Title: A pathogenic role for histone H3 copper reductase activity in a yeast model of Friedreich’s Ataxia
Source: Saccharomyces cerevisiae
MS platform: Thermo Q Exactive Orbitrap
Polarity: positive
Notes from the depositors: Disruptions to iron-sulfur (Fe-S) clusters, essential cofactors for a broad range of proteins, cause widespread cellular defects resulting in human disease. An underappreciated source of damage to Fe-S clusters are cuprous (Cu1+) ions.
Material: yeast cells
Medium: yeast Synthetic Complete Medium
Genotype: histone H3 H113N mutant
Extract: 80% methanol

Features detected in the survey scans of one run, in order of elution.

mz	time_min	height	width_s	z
180.0446	11.04	3.5e4	28	-
145.0691	11.04	3.2e4	71	-
117.1389	11.04	2.5e4	22	-
133.0610	11.09	1.9e5	53	-
215.0163	11.09	1.7e5	19	-
270.1559	11.09	7.1e4	31	-
132.1135	11.09	5.3e4	16	-
400.2230	11.09	4.9e4	19	-
161.1055	11.09	4.4e4	13	-
265.1234	11.09	4.3e4	25	-
522.0872	11.09	3.6e4	25	-
138.0581	11.09	3.5e4	44	-
173.1342	11.09	3.4e4	19	-
92.0712	11.09	3.0e4	34	-
372.2162	11.14	8.3e5	13	1
212.1273	11.14	2.1e5	32	-
188.1395	11.14	1.3e5	22	-
356.0754	11.14	1.2e5	13	-
156.1283	11.14	8.8e4	44	-
156.0700	11.14	8.1e4	19	-
212.1090	11.14	7.7e4	108	-
316.6717	11.14	5.5e4	19	-
358.0299	11.14	4.5e4	16	-
332.9918	11.14	3.9e4	41	-
179.0639	11.14	3.5e4	84	-
229.1546	11.14	3.0e4	28	-
193.1336	11.14	3.0e4	50	-
187.0005	11.14	2.0e4	13	-
606.0845	11.19	8.9e5	16	1
341.0032	11.19	3.1e5	19	-
322.9925	11.19	1.2e5	19	-
360.0689	11.19	1.0e5	13	-
224.0766	11.19	8.8e4	16	-
382.2006	11.19	5.1e4	37	-
148.0428	11.19	4.8e4	34	-
135.0482	11.19	3.3e4	50	-
157.0802	11.25	9.9e5	53	-
142.0976	11.25	5.6e5	16	-
519.1791	11.25	3.4e5	31	1
130.6023	11.25	3.0e5	19	-
260.1967	11.25	1.3e5	19	-
212.0143	11.25	1.2e5	47	-
252.1343	11.25	9.6e4	16	-
228.1458	11.25	6.2e4	31	-
462.1578	11.25	5.1e4	25	-
131.1040	11.25	4.4e4	13	-
362.9852	11.25	4.1e4	19	-
264.9983	11.25	3.9e4	47	-
228.1959	11.25	2.8e4	34	-
379.1276	11.25	2.5e4	28	-
483.9919	11.30	3.3e5	18	-
199.1317	11.30	2.5e5	22	2
157.0740	11.30	1.6e5	50	-
156.0552	11.30	1.3e5	41	-
505.9603	11.30	1.0e5	15	-
359.1479	11.30	8.8e4	28	-
307.9491	11.30	3.8e4	44	-
148.0129	11.30	3.0e4	28	-
160.0606	11.30	2.6e4	44	-
84.0450	11.35	1.8e5	86	-
156.0835	11.35	9.7e4	31	-
476.1999	11.35	8.1e4	41	-
106.0289	11.35	6.6e4	15	-
615.1747	11.35	5.7e4	28	-
522.9882	11.35	5.6e4	22	-
546.9876	11.35	4.9e4	12	-
343.1531	11.35	4.7e4	31	-
380.0739	11.35	4.4e4	15	-
202.6344	11.35	3.7e4	22	-
183.0768	11.35	3.0e4	28	-
166.0646	11.35	2.9e4	37	-
158.1540	11.35	2.9e4	34	-
170.1176	11.35	2.6e4	28	-
141.1024	11.35	2.4e4	31	-
237.1960	11.35	2.3e4	47	-
255.1383	11.40	4.2e5	12	-
123.0406	11.40	3.1e5	25	1
123.0692	11.40	1.0e5	12	-
276.1956	11.40	9.7e4	137	-
250.0507	11.40	7.7e4	34	-
841.7861	11.40	5.6e4	47	-
841.8689	11.40	4.6e4	21	-
428.0375	11.40	4.6e4	22	-
331.1531	11.40	4.6e4	28	-
97.9918	11.40	4.2e4	41	-
163.0794	11.40	3.3e4	31	-
384.2207	11.40	2.3e4	25	-
113.0906	11.40	2.1e4	25	-
255.2052	11.45	4.8e5	28	-
330.0729	11.45	3.9e5	31	-
315.1584	11.45	2.3e5	38	-
239.1392	11.45	2.1e5	140	-
123.0494	11.45	1.1e5	21	-
255.0715	11.45	9.0e4	21	-
255.1516	11.45	8.1e4	18	-
141.0510	11.45	6.1e4	53	-
256.1130	11.45	5.9e4	18	-
203.0068	11.45	5.5e4	25	-
249.1347	11.45	5.2e4	132	-
178.0588	11.45	5.0e4	28	-
